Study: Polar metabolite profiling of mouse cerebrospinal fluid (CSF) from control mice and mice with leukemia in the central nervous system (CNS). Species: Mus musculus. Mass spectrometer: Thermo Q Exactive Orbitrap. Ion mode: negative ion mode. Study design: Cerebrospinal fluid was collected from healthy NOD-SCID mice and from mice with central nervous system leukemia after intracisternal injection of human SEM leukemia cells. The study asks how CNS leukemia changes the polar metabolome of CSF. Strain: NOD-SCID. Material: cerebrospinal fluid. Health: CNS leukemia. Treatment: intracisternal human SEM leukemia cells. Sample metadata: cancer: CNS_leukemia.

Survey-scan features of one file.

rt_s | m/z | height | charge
425 | 101.024 | 6.2e6 | -
425 | 288.044 | 5.7e5 | -
425 | 421.063 | 5.1e5 | -
427 | 173.001 | 9.5e5 | -
427 | 366.040 | 5.4e5 | 1
427 | 353.037 | 5.3e5 | -
428 | 369.008 | 9.1e5 | -
428 | 254.016 | 5.7e5 | -
429 | 411.043 | 9.0e5 | -
429 | 317.033 | 5.8e5 | -
430 | 101.024 | 6.2e6 | -
430 | 175.013 | 2.2e6 | -
430 | 430.018 | 2.2e6 | 1
430 | 201.026 | 1.9e6 | -
430 | 350.078 | 1.5e6 | -
430 | 173.017 | 1.2e6 | -
430 | 280.104 | 8.9e5 | -
430 | 344.031 | 7.8e5 | -
430 | 290.069 | 7.5e5 | -
430 | 382.965 | 7.5e5 | -
430 | 217.083 | 6.3e5 | -
430 | 333.063 | 5.4e5 | -
430 | 178.072 | 5.1e5 | -
431 | 351.075 | 5.5e6 | 1
431 | 355.053 | 2.5e6 | 1
431 | 306.053 | 1.7e6 | -
431 | 433.080 | 1.5e6 | -
431 | 279.053 | 1.1e6 | -
431 | 392.101 | 5.7e5 | -
431 | 122.086 | 4.5e6 | -
431 | 116.035 | 3.2e6 | -
431 | 292.085 | 2.5e6 | 1
431 | 164.028 | 2.0e6 | -
431 | 334.059 | 1.5e6 | -
431 | 313.042 | 8.9e5 | -
431 | 401.058 | 6.5e5 | -
431 | 217.003 | 6.3e5 | -
431 | 343.053 | 5.9e5 | -
431 | 216.023 | 5.2e5 | -
431 | 420.096 | 5.2e5 | -
431 | 441.089 | 4.8e5 | -
432 | 334.047 | 6.2e6 | -
432 | 345.028 | 3.1e6 | 1
432 | 369.014 | 2.3e6 | -
432 | 465.070 | 1.5e6 | -
433 | 116.072 | 4.4e6 | -
433 | 362.054 | 2.4e6 | -
433 | 539.008 | 1.8e6 | -
433 | 169.018 | 1.5e6 | -
433 | 403.089 | 1.1e6 | -
433 | 391.070 | 1.0e6 | -
433 | 495.080 | 9.4e5 | -
433 | 191.039 | 7.8e5 | -
433 | 349.059 | 7.2e5 | -
433 | 291.088 | 6.9e5 | -
433 | 473.075 | 6.5e5 | -
433 | 506.084 | 6.0e5 | -
433 | 378.988 | 5.1e5 | -
434 | 291.053 | 4.9e6 | -
434 | 507.081 | 1.7e6 | -
434 | 403.069 | 8.5e5 | -
434 | 417.069 | 8.0e5 | -
434 | 406.068 | 7.1e5 | -
434 | 133.014 | 6.1e6 | -
434 | 730.992 | 5.4e6 | -
434 | 117.019 | 4.7e6 | -
434 | 247.027 | 4.6e6 | -
434 | 187.073 | 3.3e6 | -
434 | 103.040 | 3.3e6 | -
434 | 165.067 | 3.2e6 | -
434 | 407.065 | 2.8e6 | -
434 | 313.057 | 2.7e6 | -
434 | 151.051 | 2.6e6 | -
434 | 379.069 | 2.6e6 | -
434 | 315.073 | 2.5e6 | -
434 | 435.060 | 2.3e6 | -
434 | 258.062 | 2.0e6 | -
434 | 147.066 | 1.9e6 | -
434 | 203.056 | 1.9e6 | -
434 | 133.051 | 1.6e6 | -
434 | 364.070 | 1.6e6 | -
434 | 368.982 | 1.5e6 | -
434 | 91.249 | 1.5e6 | -
434 | 153.067 | 1.4e6 | -
434 | 363.075 | 1.4e6 | -
434 | 122.007 | 1.3e6 | -
434 | 161.046 | 1.2e6 | -
434 | 246.030 | 1.2e6 | -
434 | 319.048 | 1.1e6 | -
434 | 154.051 | 1.0e6 | -
434 | 386.974 | 1.0e6 | -
434 | 271.057 | 9.9e5 | -
434 | 451.091 | 8.7e5 | -
434 | 421.080 | 8.5e5 | -
434 | 218.067 | 8.2e5 | -
434 | 227.068 | 7.9e5 | -
434 | 479.085 | 7.1e5 | -
434 | 303.084 | 6.9e5 | -
434 | 588.040 | 6.9e5 | -
434 | 463.090 | 6.8e5 | -
434 | 449.075 | 6.6e5 | -
434 | 447.060 | 6.3e5 | -
434 | 322.124 | 6.3e5 | -
434 | 364.058 | 5.9e5 | -
434 | 409.081 | 5.8e5 | -
434 | 395.064 | 5.4e5 | -
436 | 292.011 | 3.3e6 | 1
436 | 367.052 | 3.0e6 | -
436 | 557.019 | 2.3e6 | 1
436 | 569.019 | 1.5e6 | -
436 | 537.091 | 9.5e5 | -
436 | 361.044 | 8.8e5 | -
436 | 504.987 | 7.5e5 | -
436 | 490.990 | 5.9e6 | 1
436 | 395.047 | 4.5e6 | 1
436 | 204.051 | 4.4e6 | -
436 | 142.015 | 4.3e6 | -
436 | 155.046 | 3.7e6 | -
436 | 329.019 | 3.3e6 | -
436 | 131.035 | 2.3e6 | -
436 | 140.035 | 2.0e6 | -
436 | 418.067 | 2.0e6 | -
436 | 292.068 | 1.9e6 | -
436 | 125.991 | 1.8e6 | -
436 | 188.057 | 1.7e6 | -
436 | 237.062 | 1.7e6 | -
436 | 120.038 | 1.5e6 | -
436 | 318.050 | 1.5e6 | -
436 | 137.036 | 1.4e6 | -
436 | 232.046 | 1.3e6 | -
436 | 452.041 | 1.2e6 | -
436 | 437.075 | 1.2e6 | -
436 | 401.040 | 1.1e6 | -
436 | 111.020 | 1.1e6 | -
436 | 394.081 | 9.7e5 | -
436 | 157.014 | 9.3e5 | -
436 | 399.073 | 9.1e5 | -
436 | 301.076 | 8.6e5 | -
436 | 91.029 | 8.3e5 | -
436 | 316.068 | 6.9e5 | -
436 | 320.080 | 6.8e5 | -
436 | 390.076 | 6.8e5 | -
436 | 434.063 | 6.0e5 | -
436 | 511.089 | 6.0e5 | -
436 | 558.050 | 5.0e5 | -
436 | 393.085 | 5.0e5 | -
436 | 330.056 | 4.9e5 | -
437 | 411.025 | 6.0e6 | 1
437 | 236.049 | 2.7e6 | -
437 | 272.972 | 1.5e6 | -
437 | 397.064 | 1.4e6 | -
437 | 384.079 | 8.1e5 | -
437 | 436.092 | 7.0e5 | -
437 | 296.476 | 6.3e5 | -
437 | 385.063 | 6.3e5 | -
437 | 332.062 | 5.3e5 | -
437 | 437.094 | 5.2e5 | -
438 | 300.073 | 5.8e6 | -
438 | 169.014 | 5.8e6 | -
438 | 277.057 | 5.8e6 | 1
438 | 113.024 | 4.8e6 | -
438 | 125.995 | 4.4e6 | -
438 | 199.025 | 3.9e6 | -
438 | 174.041 | 3.8e6 | -
438 | 249.062 | 3.7e6 | -
438 | 333.047 | 3.0e6 | -
438 | 329.052 | 2.9e6 | -
438 | 593.960 | 2.7e6 | 1
438 | 317.052 | 2.6e6 | -
438 | 72.993 | 2.4e6 | -
438 | 377.073 | 2.2e6 | -
438 | 433.066 | 2.1e6 | -
438 | 222.098 | 2.0e6 | -
438 | 157.026 | 1.9e6 | -
438 | 377.054 | 1.9e6 | -
438 | 357.047 | 1.7e6 | -
438 | 381.970 | 1.6e6 | -
438 | 419.064 | 1.5e6 | -
438 | 126.020 | 1.5e6 | -
438 | 303.073 | 1.5e6 | -
438 | 152.035 | 1.4e6 | -
438 | 419.051 | 1.4e6 | -
438 | 227.020 | 1.4e6 | -
438 | 400.056 | 1.4e6 | -
438 | 173.029 | 1.3e6 | -
438 | 417.049 | 1.3e6 | -
438 | 106.981 | 1.3e6 | -
438 | 225.041 | 1.2e6 | -
438 | 255.015 | 1.2e6 | -
438 | 124.986 | 1.2e6 | -
438 | 204.069 | 1.2e6 | -
438 | 208.055 | 1.1e6 | -
438 | 333.083 | 1.1e6 | -
438 | 255.062 | 1.1e6 | -
438 | 113.036 | 1.1e6 | -
438 | 198.041 | 1.1e6 | -
438 | 430.068 | 1.1e6 | -
438 | 126.996 | 1.1e6 | -
438 | 389.054 | 1.1e6 | -
438 | 167.005 | 1.0e6 | -
438 | 276.073 | 9.5e5 | -
438 | 286.919 | 9.1e5 | -
438 | 379.052 | 8.2e5 | -
438 | 245.067 | 8.0e5 | -
438 | 283.046 | 8.0e5 | -
438 | 446.062 | 7.9e5 | -
438 | 536.108 | 7.8e5 | -
438 | 268.046 | 7.5e5 | -
438 | 277.037 | 7.3e5 | -
438 | 404.053 | 7.1e5 | -
438 | 293.069 | 6.7e5 | -
438 | 173.046 | 6.5e5 | -
438 | 347.044 | 6.4e5 | -
438 | 385.042 | 6.3e5 | -
438 | 144.002 | 6.3e5 | -
438 | 313.021 | 6.3e5 | -
438 | 373.043 | 6.2e5 | -
438 | 130.015 | 6.2e5 | -
438 | 383.062 | 6.1e5 | -
438 | 470.094 | 6.0e5 | -
438 | 248.049 | 5.8e5 | -
438 | 464.086 | 5.8e5 | -
438 | 403.054 | 5.7e5 | -
438 | 401.073 | 5.3e5 | 1
438 | 388.059 | 5.2e5 | -
438 | 461.061 | 5.1e5 | -
438 | 341.052 | 5.1e5 | -
439 | 362.054 | 4.6e6 | -
439 | 463.054 | 2.7e6 | -
439 | 405.049 | 2.1e6 | 1
439 | 387.038 | 1.8e6 | -
439 | 298.003 | 1.4e6 | -
439 | 354.068 | 1.1e6 | -
439 | 353.073 | 8.4e5 | -
439 | 287.008 | 8.3e5 | -
439 | 330.016 | 5.2e6 | -
439 | 323.026 | 4.8e6 | 1
439 | 304.068 | 4.7e6 | 1
439 | 337.067 | 3.4e6 | -
439 | 332.031 | 2.0e6 | -
439 | 243.015 | 1.6e6 | -
439 | 183.030 | 1.6e6 | -
439 | 75.006 | 1.5e6 | -
439 | 355.053 | 1.4e6 | -
439 | 184.062 | 1.2e6 | -
439 | 202.072 | 1.1e6 | -
439 | 335.045 | 9.8e5 | -
439 | 360.039 | 9.6e5 | -
439 | 173.057 | 9.0e5 | -
439 | 401.055 | 8.8e5 | -
439 | 284.041 | 8.6e5 | -
439 | 364.042 | 7.9e5 | -
439 | 386.042 | 7.9e5 | -
439 | 409.063 | 7.0e5 | -
439 | 137.024 | 6.9e5 | -
439 | 411.079 | 6.7e5 | -
439 | 112.040 | 6.6e5 | -
439 | 462.058 | 6.6e5 | -
439 | 534.993 | 6.5e5 | -
439 | 253.035 | 6.4e5 | -
439 | 445.044 | 6.3e5 | -
439 | 150.002 | 6.2e5 | -
439 | 354.040 | 6.2e5 | -
439 | 346.023 | 5.9e5 | -
439 | 325.042 | 5.7e5 | -
439 | 528.011 | 5.6e5 | -
439 | 393.105 | 5.2e5 | -
439 | 335.079 | 5.2e5 | -
439 | 305.033 | 5.1e5 | -
440 | 290.069 | 9.3e5 | -
440 | 504.068 | 8.4e5 | -
441 | 353.037 | 5.6e6 | -
441 | 187.098 | 4.1e6 | -
441 | 309.083 | 3.7e6 | -
441 | 259.046 | 3.7e6 | 1
441 | 175.025 | 3.4e6 | -
441 | 505.065 | 2.9e6 | 1
441 | 327.960 | 2.8e6 | -
441 | 333.019 | 2.7e6 | 1
441 | 230.010 | 2.5e6 | -
441 | 527.008 | 2.4e6 | -
441 | 152.996 | 2.0e6 | -
441 | 139.999 | 1.9e6 | -
441 | 120.070 | 1.7e6 | -
441 | 308.071 | 1.7e6 | -
441 | 182.994 | 1.5e6 | -
441 | 289.029 | 1.5e6 | -
441 | 363.057 | 1.5e6 | -
441 | 362.042 | 1.4e6 | -
441 | 273.062 | 1.3e6 | -
441 | 241.020 | 1.2e6 | -
441 | 215.067 | 1.2e6 | -
441 | 403.033 | 1.1e6 | -
441 | 376.034 | 1.0e6 | -
441 | 127.040 | 1.0e6 | -
441 | 363.094 | 9.7e5 | -
441 | 228.052 | 9.4e5 | -
441 | 269.030 | 8.6e5 | -
441 | 273.025 | 8.5e5 | -
441 | 477.070 | 7.7e5 | -
441 | 469.084 | 7.1e5 | -
441 | 343.012 | 7.1e5 | -
441 | 437.058 | 6.7e5 | -
441 | 346.050 | 6.7e5 | -
441 | 289.038 | 6.6e5 | -
441 | 421.100 | 6.5e5 | -
441 | 255.051 | 6.4e5 | -
441 | 358.079 | 5.7e5 | -
441 | 332.044 | 5.4e5 | -
441 | 375.038 | 5.2e5 | -
441 | 313.042 | 5.2e5 | -
441 | 391.053 | 5.1e5 | -
442 | 363.038 | 5.1e6 | -
442 | 277.020 | 2.8e6 | -
442 | 271.046 | 2.0e6 | -
442 | 360.094 | 5.9e5 | -
442 | 330.084 | 5.1e5 | -
442 | 279.036 | 4.7e6 | 1
442 | 205.036 | 3.4e6 | -
442 | 389.073 | 3.2e6 | -
442 | 229.035 | 3.0e6 | -
442 | 83.014 | 2.2e6 | -
442 | 231.015 | 2.2e6 | -
442 | 143.035 | 1.9e6 | -
442 | 273.073 | 1.8e6 | -
442 | 433.044 | 1.7e6 | 1
442 | 289.020 | 1.7e6 | -
442 | 535.075 | 1.5e6 | -
442 | 405.068 | 1.3e6 | -
442 | 73.029 | 1.2e6 | -
442 | 261.025 | 1.2e6 | -
442 | 117.008 | 1.1e6 | -
442 | 221.067 | 1.0e6 | -
442 | 145.051 | 9.6e5 | -
442 | 362.082 | 9.4e5 | -
442 | 425.058 | 9.4e5 | -
442 | 98.025 | 8.9e5 | -
442 | 151.026 | 8.7e5 | -
442 | 335.083 | 8.3e5 | -
442 | 373.023 | 6.4e5 | -
442 | 359.030 | 5.8e5 | -
442 | 534.078 | 5.5e5 | -
442 | 349.042 | 5.4e5 | -
442 | 455.068 | 5.1e5 | -
442 | 467.069 | 5.0e5 | -
442 | 491.086 | 4.9e5 | -
442 | 464.058 | 4.9e5 | -
444 | 393.049 | 1.8e6 | -
444 | 392.065 | 1.5e6 | -
444 | 244.046 | 1.1e6 | -
444 | 149.046 | 5.3e6 | -
444 | 360.026 | 3.3e6 | -
444 | 274.057 | 1.9e6 | -
444 | 391.089 | 1.8e6 | -
444 | 212.057 | 1.1e6 | -
444 | 384.051 | 1.1e6 | -
444 | 256.047 | 9.3e5 | -
444 | 235.035 | 9.2e5 | -
444 | 176.020 | 9.0e5 | -
444 | 275.997 | 8.4e5 | -
444 | 185.046 | 7.9e5 | -
444 | 272.078 | 5.1e5 | -
444 | 212.028 | 5.1e5 | -
446 | 171.041 | 5.0e6 | -
446 | 390.037 | 3.5e6 | -
446 | 241.036 | 3.4e6 | -
446 | 362.026 | 2.2e6 | -
446 | 114.056 | 2.1e6 | -
446 | 320.080 | 1.9e6 | -
446 | 249.126 | 1.6e6 | -
446 | 170.046 | 1.5e6 | -
446 | 124.040 | 1.4e6 | -
446 | 126.905 | 1.3e6 | -
446 | 248.078 | 1.2e6 | -
446 | 220.083 | 1.2e6 | -
446 | 350.082 | 1.1e6 | -
446 | 190.072 | 1.1e6 | -
446 | 369.047 | 1.1e6 | -
446 | 102.028 | 1.1e6 | -
446 | 181.026 | 1.0e6 | -
446 | 196.083 | 1.0e6 | -
446 | 195.030 | 9.3e5 | -
446 | 334.079 | 8.6e5 | -
446 | 104.035 | 8.3e5 | -
446 | 240.052 | 8.0e5 | -
446 | 390.105 | 7.9e5 | -
446 | 399.058 | 7.6e5 | -
446 | 406.044 | 7.5e5 | -
446 | 475.054 | 7.5e5 | -
446 | 153.031 | 6.7e5 | -
446 | 270.062 | 6.5e5 | -
446 | 499.094 | 6.5e5 | -
446 | 433.099 | 6.0e5 | -
446 | 483.099 | 5.6e5 | -
446 | 392.053 | 5.6e5 | -
446 | 426.089 | 5.0e5 | -
447 | 361.078 | 5.3e6 | -
447 | 419.084 | 1.4e6 | -
447 | 262.057 | 1.2e6 | -
447 | 345.083 | 7.7e5 | -
